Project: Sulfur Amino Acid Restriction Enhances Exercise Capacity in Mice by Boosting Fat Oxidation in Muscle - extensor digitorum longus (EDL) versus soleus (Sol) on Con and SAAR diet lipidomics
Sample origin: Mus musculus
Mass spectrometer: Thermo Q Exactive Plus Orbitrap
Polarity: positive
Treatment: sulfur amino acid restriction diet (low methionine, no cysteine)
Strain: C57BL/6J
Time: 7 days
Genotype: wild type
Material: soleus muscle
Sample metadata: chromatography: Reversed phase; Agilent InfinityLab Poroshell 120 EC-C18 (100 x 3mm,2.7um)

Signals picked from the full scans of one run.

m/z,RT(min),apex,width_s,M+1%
550.217,15.88,8.6e4,13,-
678.478,15.88,8.5e4,17,-
664.670,15.91,3.7e5,13,-
728.702,15.91,3.6e5,48,44
587.548,15.91,3.2e5,14,42
572.524,15.91,2.1e5,14,-
595.941,15.91,1.6e5,94,-
814.535,15.91,1.2e5,49,-
769.736,15.91,1.2e5,10,-
624.519,15.91,1.1e5,7,-
313.273,15.93,4.3e5,17,-
337.273,15.93,2.9e5,17,-
693.566,15.93,2.2e5,34,-
638.571,15.93,1.9e5,11,-
598.939,15.93,1.9e5,182,-
625.643,15.93,1.8e5,227,-
493.497,15.93,1.2e5,42,-
890.889,15.93,1.2e5,37,-
593.514,15.93,1.1e5,15,-
575.503,15.95,3.5e5,15,43
692.618,15.95,2.7e5,13,55
558.433,15.95,2.4e5,27,-
837.263,15.95,1.7e5,7,-
828.299,15.95,1.5e5,6,-
537.915,15.95,1.4e5,118,-
823.248,15.95,1.3e5,7,-
784.778,15.95,1.1e5,51,-
816.647,15.98,3.5e5,11,60
423.213,15.98,2.7e5,161,30
814.283,15.98,2.2e5,7,70
553.390,15.98,1.9e5,69,-
480.513,15.98,1.9e5,8,-
714.587,15.98,1.8e5,20,-
677.469,15.98,1.7e5,10,-
429.372,15.98,1.6e5,21,-
537.488,15.98,1.5e5,22,-
694.707,15.98,1.4e5,8,-
791.342,15.98,1.3e5,98,-
625.576,15.98,1.1e5,74,-
711.595,16.00,6.6e5,32,-
684.556,16.00,4.0e5,8,40
490.389,16.00,3.8e5,217,35
538.538,16.00,3.0e5,136,-
413.265,16.02,3.7e5,90,-
720.795,16.02,2.9e5,39,-
277.179,16.02,1.6e5,227,-
674.289,16.02,1.5e5,102,-
770.762,16.02,1.4e5,18,-
507.441,16.02,1.4e5,7,-
804.815,16.02,1.0e5,10,-
792.670,16.02,8.6e4,14,-
642.306,16.05,3.0e5,225,-
436.341,16.05,2.0e5,168,-
535.883,16.05,1.9e5,150,-
916.905,16.05,1.3e5,46,-
762.624,16.05,1.2e5,7,-
671.342,16.05,1.1e5,122,-
479.482,16.05,9.9e4,14,-
344.315,16.05,9.1e4,10,-
804.589,16.07,4.9e5,8,51
660.556,16.07,3.4e5,8,42
598.540,16.07,2.4e5,17,-
339.289,16.07,2.1e5,13,-
664.587,16.07,1.9e5,10,-
919.879,16.07,1.6e5,13,83
796.298,16.07,1.1e5,48,-
861.747,16.07,1.0e5,32,-
731.657,16.07,8.5e4,20,-
734.737,16.07,8.4e4,10,-
388.254,16.07,8.3e4,17,-
360.323,16.10,4.3e5,121,-
722.749,16.10,2.2e5,11,-
718.634,16.10,1.9e5,7,-
619.529,16.10,1.6e5,10,-
732.661,16.10,1.2e5,107,-
728.603,16.10,1.1e5,27,-
541.407,16.10,1.0e5,14,-
640.586,16.10,9.7e4,18,-
750.780,16.12,5.3e5,13,54
601.519,16.12,2.1e5,11,-
628.512,16.12,1.5e5,44,-
363.156,16.12,1.0e5,101,-
774.600,16.12,8.3e4,7,-
739.595,16.12,8.1e4,31,-
772.613,16.12,7.7e4,13,-
576.465,16.12,6.7e4,11,-
823.665,16.14,2.2e5,8,48
846.728,16.14,2.0e5,49,55
860.745,16.14,1.7e5,79,-
721.798,16.14,1.5e5,44,-
630.512,16.14,1.3e5,109,-
523.435,16.14,1.2e5,6,-
744.680,16.14,1.2e5,37,-
785.680,16.14,1.0e5,28,-
650.535,16.14,9.6e4,10,-
431.242,16.14,8.7e4,8,-
517.255,16.14,7.7e4,14,-
664.696,16.17,2.7e5,11,56
552.571,16.17,9.0e4,7,-
690.019,16.17,8.3e4,14,-
